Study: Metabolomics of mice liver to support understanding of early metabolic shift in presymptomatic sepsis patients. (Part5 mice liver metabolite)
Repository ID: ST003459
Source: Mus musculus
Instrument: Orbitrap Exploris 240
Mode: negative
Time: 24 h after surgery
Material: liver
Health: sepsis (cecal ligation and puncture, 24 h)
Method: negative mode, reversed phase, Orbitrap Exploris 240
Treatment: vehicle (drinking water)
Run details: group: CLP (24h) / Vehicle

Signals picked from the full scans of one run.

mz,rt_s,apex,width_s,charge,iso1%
288.937,335,1.3e5,4,-,-
290.934,335,8.2e4,4,-,-
300.962,335,7.7e4,3,-,-
630.866,335,7.7e4,3,-,-
321.972,335,7.4e4,4,-,-
366.953,335,6.9e4,3,-,-
384.003,335,6.7e4,3,-,-
324.913,335,6.0e4,4,-,-
244.130,335,4.6e4,3,-,-
311.943,335,4.2e4,3,-,-
426.930,335,4.1e4,4,-,-
445.904,335,3.9e4,3,-,-
382.006,336,1.7e5,3,-,-
371.977,336,9.5e4,3,-,-
422.987,336,7.7e4,4,-,-
326.911,336,7.7e4,3,-,-
158.908,336,5.8e4,7,-,-
168.836,337,1.0e5,44,-,-
172.830,337,8.7e4,44,-,-
286.177,337,1.8e5,3,1,18
357.089,337,8.9e4,3,-,-
275.880,337,5.3e4,44,-,-
258.146,338,1.4e5,3,-,-
189.858,338,1.2e5,60,-,-
735.489,338,8.2e4,3,-,-
240.855,338,8.1e4,55,-,-
474.257,338,6.9e4,3,-,-
210.884,338,5.1e4,67,-,-
407.230,338,3.6e4,3,-,-
128.878,339,2.3e5,30,-,-
201.124,339,2.0e5,3,-,-
187.861,339,1.8e5,57,-,-
170.833,339,1.5e5,45,-,-
288.157,339,7.9e4,3,-,-
141.868,339,5.6e4,34,-,-
423.971,339,4.1e4,3,-,-
267.074,340,5.2e4,4,-,-
388.173,341,1.3e5,3,-,-
317.126,341,5.5e4,3,-,-
187.109,341,1.4e5,3,-,-
316.036,341,9.7e4,3,-,-
306.008,341,8.3e4,3,-,-
341.984,341,5.3e4,3,-,-
380.230,341,4.8e4,3,-,-
98.907,341,3.6e4,30,-,-
231.871,342,9.7e4,52,-,-
197.808,343,1.0e5,12,-,-
255.822,343,1.0e5,17,-,-
219.863,343,1.0e5,13,-,-
238.875,343,9.9e4,11,-,-
129.867,343,9.1e4,12,-,-
148.879,343,8.7e4,12,-,-
187.873,343,7.0e4,12,-,-
213.873,343,6.6e4,12,-,-
199.899,343,6.4e4,13,-,-
265.851,343,6.4e4,33,-,-
224.895,343,6.3e4,7,-,-
203.886,343,5.9e4,8,-,-
293.885,343,5.8e4,11,-,-
303.913,343,5.2e4,12,-,-
252.916,343,5.2e4,12,-,-
279.906,343,4.5e4,7,-,-
242.887,343,4.3e4,5,-,-
119.908,343,4.1e4,6,-,-
922.468,343,3.9e4,3,-,-
656.715,343,3.9e4,21,1,35
219.845,344,2.6e5,33,-,-
197.902,344,1.7e5,13,-,-
221.842,344,1.6e5,33,-,-
163.847,344,1.4e5,11,-,-
161.850,344,1.2e5,11,-,-
209.834,344,1.2e5,11,-,-
231.135,344,1.1e5,3,-,-
123.902,344,1.1e5,55,-,-
201.889,344,9.7e4,12,-,-
257.819,344,9.6e4,12,-,-
195.811,344,8.7e4,13,-,-
346.162,344,7.4e4,2,-,-
228.846,344,7.2e4,11,-,-
133.907,344,6.1e4,27,-,-
123.878,344,5.7e4,11,-,-
199.805,344,5.5e4,13,-,-
189.870,344,5.1e4,11,-,-
230.843,344,5.0e4,6,-,-
283.856,344,4.6e4,10,-,-
185.884,344,4.4e4,12,-,-
240.872,344,3.7e4,23,-,-
229.874,344,2.7e5,56,-,-
233.861,344,6.2e4,12,-,-
153.913,344,4.6e4,25,-,-
242.852,344,4.5e4,33,-,-
165.844,344,4.3e4,11,-,-
174.829,344,4.2e4,35,-,-
223.840,344,3.6e4,32,-,-
352.064,345,1.2e5,3,-,-
131.035,345,7.2e4,3,-,-
157.899,345,5.1e4,11,-,-
122.894,345,4.5e4,14,-,-
267.848,346,4.1e4,33,-,-
279.135,346,1.8e5,3,-,-
273.109,346,6.7e4,3,-,-
259.130,347,2.0e5,3,1,18
358.198,347,1.6e5,3,1,18
301.026,347,4.5e4,3,-,-
277.119,347,4.4e4,3,-,-
344.965,348,2.8e5,3,-,-
88.040,348,2.6e5,3,-,-
317.020,348,2.2e5,3,-,-
345.973,348,1.8e5,3,-,-
272.024,348,1.6e5,3,-,-
318.029,348,1.4e5,3,-,-
288.067,348,1.4e5,3,-,-
281.099,348,1.2e5,3,-,-
309.997,348,9.3e4,3,-,-
417.953,348,9.0e4,3,-,-
378.945,348,8.9e4,3,-,-
286.091,348,8.5e4,3,-,-
421.210,348,8.4e4,3,-,-
380.942,348,8.1e4,3,-,-
329.998,348,7.9e4,3,-,-
304.997,348,6.6e4,3,-,-
386.016,348,6.0e4,3,-,-
402.980,348,5.7e4,3,-,-
366.983,348,5.4e4,2,-,-
385.008,348,5.4e4,4,-,-
365.974,348,4.9e4,3,-,-
346.962,348,4.7e4,3,-,-
244.100,348,4.5e4,3,-,-
370.994,348,4.1e4,5,-,-
407.924,348,4.0e4,3,-,-
367.003,348,3.8e4,3,-,-
403.068,348,3.7e4,3,-,-
269.020,348,3.6e4,3,-,-
380.031,348,7.3e4,3,-,-
370.002,348,6.6e4,3,-,-
359.974,348,5.3e4,3,-,-
247.112,349,2.1e5,3,-,-
382.101,349,1.3e5,3,-,-
380.183,349,5.0e4,3,-,-
286.177,350,5.5e4,3,-,-
366.080,350,4.9e4,3,-,-
143.865,350,3.7e4,34,-,-
332.031,350,5.5e4,3,-,-
245.114,351,1.7e5,3,-,-
366.015,351,1.2e5,3,-,-
355.987,351,9.6e4,3,-,-
227.104,351,7.2e4,3,-,-
347.955,351,4.5e4,2,-,-
130.087,351,4.2e4,3,-,-
327.986,352,2.2e5,3,-,-
371.230,352,1.9e5,3,-,-
338.015,352,9.7e4,3,-,-
301.050,352,9.6e4,3,-,-
303.050,352,6.3e4,3,-,-
300.042,352,6.1e4,3,-,-
91.912,352,5.2e4,11,-,-
291.021,352,5.1e4,3,-,-
446.980,352,4.3e4,3,-,-
257.913,353,7.8e4,56,-,-
125.899,353,3.9e4,13,-,-
320.023,353,1.7e5,3,-,-
330.052,353,1.5e5,3,-,-
308.864,353,7.1e4,55,-,-
357.997,353,6.2e4,3,-,-
331.060,353,5.7e4,3,-,-
159.869,353,4.2e4,34,-,-
302.161,354,1.9e5,3,-,-
239.903,354,1.8e5,57,-,-
356.000,354,9.0e4,3,-,-
304.130,354,8.4e4,3,-,-
159.066,354,7.5e4,3,-,-
587.246,354,7.4e4,3,2,84
453.787,354,4.6e4,33,-,-
238.858,355,1.4e5,57,-,-
153.900,355,1.2e5,70,-,-
459.171,355,4.0e4,3,-,-
298.835,355,3.8e4,55,-,-
279.084,355,7.8e4,3,-,-
161.850,356,9.0e4,20,-,-
248.904,356,7.3e4,30,-,-
223.902,356,6.5e4,12,-,-
172.991,357,7.4e4,3,-,-
358.198,357,5.5e4,3,-,-
343.130,357,4.8e4,3,-,-
374.172,357,2.7e5,3,1,24
374.078,357,1.7e5,3,-,-
364.049,357,1.5e5,3,-,-
354.021,357,1.0e5,3,-,-
311.107,357,8.4e4,4,-,-
316.801,357,6.4e4,33,-,-
356.017,357,6.2e4,3,-,-
199.887,357,4.5e4,53,-,-
538.165,358,2.6e5,3,1,27
128.878,358,2.3e5,67,-,-
164.836,358,2.0e5,72,-,-
158.847,359,3.8e4,53,-,-
241.119,359,8.7e4,3,-,-
281.112,359,7.8e4,3,-,-
358.047,359,7.6e4,3,-,-
313.049,359,7.5e4,3,-,-
